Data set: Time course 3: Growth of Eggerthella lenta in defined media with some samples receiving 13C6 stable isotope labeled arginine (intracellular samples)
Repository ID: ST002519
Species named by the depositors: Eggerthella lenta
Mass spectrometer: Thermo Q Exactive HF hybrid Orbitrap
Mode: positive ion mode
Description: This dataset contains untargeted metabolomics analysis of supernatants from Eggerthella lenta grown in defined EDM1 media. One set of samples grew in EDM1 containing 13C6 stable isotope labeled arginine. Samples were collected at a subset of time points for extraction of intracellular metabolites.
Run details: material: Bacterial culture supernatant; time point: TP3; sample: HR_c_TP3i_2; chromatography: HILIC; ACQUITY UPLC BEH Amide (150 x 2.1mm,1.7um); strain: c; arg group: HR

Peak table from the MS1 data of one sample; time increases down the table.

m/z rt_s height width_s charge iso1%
214.109 695 4.7e5 5 - -
215.105 695 1.3e5 18 - -
214.127 695 1.0e5 10 - -
196.154 695 9.1e4 18 - -
195.123 695 6.2e4 17 - -
89.042 695 4.0e4 36 - -
95.049 695 6.5e5 4 - -
231.111 695 1.5e5 8 - -
88.076 696 2.7e5 21 - -
159.027 696 5.7e4 7 - -
86.060 698 4.1e5 4 - -
105.045 698 2.3e5 66 - -
60.045 699 5.0e5 7 - -
214.070 699 4.3e5 12 - -
119.086 699 8.7e4 22 - -
214.136 699 7.6e4 12 - -
196.121 699 5.9e4 22 - -
128.107 699 5.6e4 20 - -
89.071 699 4.9e4 73 - -
169.097 699 4.0e4 35 - -
197.169 699 7.2e4 14 - -
214.144 700 3.4e5 8 - -
214.050 701 1.3e5 6 - -
200.074 701 6.1e4 26 - -
86.060 702 4.1e5 5 1 5
198.196 702 6.6e4 8 - -
159.027 702 5.0e4 8 - -
213.124 703 4.0e4 7 - -
90.055 703 4.8e5 7 - -
60.045 703 4.4e5 3 - -
74.060 703 3.2e5 11 - -
214.977 703 1.2e5 8 - -
213.208 703 1.1e5 6 - -
214.212 703 5.5e4 9 - -
198.181 705 1.6e5 3 - -
78.042 705 7.8e4 10 - -
158.036 705 5.7e4 5 - -
196.183 705 7.4e4 7 - -
214.057 705 6.5e4 6 - -
214.119 706 1.2e5 5 - -
606.872 706 4.6e4 17 - -
173.128 706 4.4e4 63 - -
214.109 707 4.1e5 9 - -
214.067 707 3.7e5 9 - -
196.187 707 5.5e4 13 - -
196.150 707 5.1e4 13 - -
105.045 708 2.5e5 18 - -
100.077 708 4.3e4 40 - -
470.812 709 5.1e4 6 - -
213.968 709 5.0e4 9 - -
214.035 710 2.9e5 4 - -
214.040 710 6.8e4 4 - -
214.047 710 5.3e4 7 - -
229.200 710 4.7e4 11 - -
84.960 711 2.6e5 7 - -
198.177 711 2.4e5 16 - -
213.866 711 3.9e4 8 - -
196.166 712 4.1e5 10 1 24
214.057 712 8.9e4 3 - -
214.126 712 7.0e4 11 - -
170.118 712 4.5e4 6 - -
155.082 712 4.1e4 8 - -
95.049 713 6.0e5 4 - -
90.055 713 5.0e5 7 1 4
70.065 713 2.3e5 28 - -
78.042 713 6.7e4 5 - -
196.118 713 6.6e4 21 - -
200.164 713 3.9e4 19 - -
214.031 713 4.3e5 11 - -
61.040 713 2.7e5 8 - -
214.116 713 1.7e5 7 - -
628.384 713 5.7e4 9 - -
100.078 713 4.6e4 9 - -
86.060 714 3.4e5 3 - -
84.960 715 2.1e5 9 - -
196.156 715 7.9e4 6 - -
200.074 715 7.1e4 11 - -
78.042 715 7.1e4 7 - -
95.049 715 6.8e5 8 - -
158.035 715 6.2e4 3 - -
216.073 715 6.0e4 16 - -
158.021 715 5.5e4 5 - -
90.055 718 5.3e5 5 - -
86.060 720 2.6e5 3 - -
70.065 720 1.9e5 5 - -
